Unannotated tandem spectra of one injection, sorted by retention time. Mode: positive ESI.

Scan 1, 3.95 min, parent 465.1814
over 50% | 387.1743, 433.1447
15 to 50% | 409.1151
up to 15% | 408.3093

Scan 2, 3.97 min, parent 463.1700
over 50% | 407.1038, 463.1713
15 to 50% | 351.0407
up to 15% | 275.0091

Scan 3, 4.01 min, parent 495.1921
over 50% | 439.1439
up to 15% | 369.1786

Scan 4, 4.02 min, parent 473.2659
over 50% | 467.4637
15 to 50% | 425.3757
up to 15% | 360.2138, 455.3179

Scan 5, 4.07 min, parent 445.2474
over 50% | 427.2943, 428.3087
up to 15% | 385.1749, 429.1296

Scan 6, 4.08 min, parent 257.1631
over 50% | 257.1634
up to 15% | 159.0811

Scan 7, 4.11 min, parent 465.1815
over 50% | 387.2135, 433.2078
15 to 50% | 409.1699

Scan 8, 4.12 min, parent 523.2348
over 50% | 465.1414
15 to 50% | 463.2708
up to 15% | 505.1463, 506.2723

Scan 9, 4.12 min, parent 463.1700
over 50% | 407.1038
15 to 50% | 275.0091, 351.0407, 463.1658
up to 15% | 424.1321, 426.1290

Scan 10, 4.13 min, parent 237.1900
over 50% | 237.1879
15 to 50% | 194.0972
up to 15% | 150.0307, 160.1107, 192.0819, 211.8631, 220.0779, 229.8777

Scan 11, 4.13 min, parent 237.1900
over 50% | 86.1811, 87.1487

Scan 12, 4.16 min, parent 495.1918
over 50% | 439.1049
up to 15% | 369.1643

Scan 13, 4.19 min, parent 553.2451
over 50% | 495.1416
up to 15% | 318.1300, 319.1500, 493.0724, 535.2340

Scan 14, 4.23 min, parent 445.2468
over 50% | 427.1666, 429.1599
15 to 50% | 385.0880, 387.1782, 400.7705, 428.2928
up to 15% | 253.2425, 281.0912, 305.2309, 313.2423, 325.2376, 357.0852, 371.2675, 383.1258, 389.2809, 412.7921, 415.1367, 426.4156

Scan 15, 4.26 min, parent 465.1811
over 50% | 387.2179, 409.1430, 433.1656
up to 15% | 408.3380

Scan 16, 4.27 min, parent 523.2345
over 50% | 465.2078
up to 15% | 463.1798, 504.5853, 505.2680, 506.1119

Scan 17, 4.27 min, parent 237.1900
over 50% | 237.1876
up to 15% | 157.1535, 173.9177, 185.0957, 192.0816, 193.0853, 194.0969, 196.9482, 227.9630

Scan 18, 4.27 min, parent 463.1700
over 50% | 407.1037
15 to 50% | 351.0407, 463.1666
up to 15% | 275.0091

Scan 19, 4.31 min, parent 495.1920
over 50% | 439.0906
up to 15% | 369.1731

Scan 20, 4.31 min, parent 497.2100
over 50% | 419.2331, 465.2106
15 to 50% | 401.2563, 440.1880, 441.1713, 447.1936, 479.2177
up to 15% | 197.0887, 439.1937

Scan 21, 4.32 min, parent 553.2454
over 50% | 495.1833
up to 15% | 465.1297, 466.2250, 544.9099

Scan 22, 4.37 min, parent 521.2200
over 50% | 503.4250
15 to 50% | 444.3197, 461.2635, 463.3084, 502.6936, 504.4044
up to 15% | 387.1436, 401.3083, 433.2764, 443.4727, 447.2825, 459.3191, 462.3226, 465.0453, 468.7874, 477.0354, 485.2542, 515.7925

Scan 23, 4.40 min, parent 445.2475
over 50% | 385.0565, 387.1812, 427.3304, 429.1419
15 to 50% | 183.0157, 271.2065, 279.3022, 289.2678, 303.2231, 333.1326, 363.1078, 386.1260, 399.6726, 413.4207, 414.4697, 415.2239, 428.3217, 438.7766

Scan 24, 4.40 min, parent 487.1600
over 50% | 481.9661

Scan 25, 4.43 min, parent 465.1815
over 50% | 387.2381, 433.1661
15 to 50% | 409.1769

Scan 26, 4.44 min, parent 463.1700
over 50% | 407.1035
15 to 50% | 351.0405, 463.1664
up to 15% | 275.0090

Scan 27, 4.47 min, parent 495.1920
over 50% | 439.0942
15 to 50% | 495.1873
up to 15% | 369.1702

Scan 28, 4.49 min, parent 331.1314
over 50% | 331.1350
15 to 50% | 175.0241, 231.0479, 275.0439
up to 15% | 83.0474, 101.0635, 181.0271, 227.0298, 313.2117

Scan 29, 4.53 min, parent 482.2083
over 50% | 465.2501
15 to 50% | 426.1152, 464.4165, 473.1466, 474.2205
up to 15% | 258.0398, 297.2508, 356.1297, 410.1163, 422.1420, 423.1871, 424.2677, 425.2429, 434.8530, 440.0851, 453.1049, 463.4229

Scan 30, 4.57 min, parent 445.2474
over 50% | 427.2401, 428.8693
15 to 50% | 283.2725, 413.2281
up to 15% | 155.1846, 265.1804, 345.1861, 384.0757, 384.9429, 399.4899, 409.3181

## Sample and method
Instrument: LTQ Velos ETD
Run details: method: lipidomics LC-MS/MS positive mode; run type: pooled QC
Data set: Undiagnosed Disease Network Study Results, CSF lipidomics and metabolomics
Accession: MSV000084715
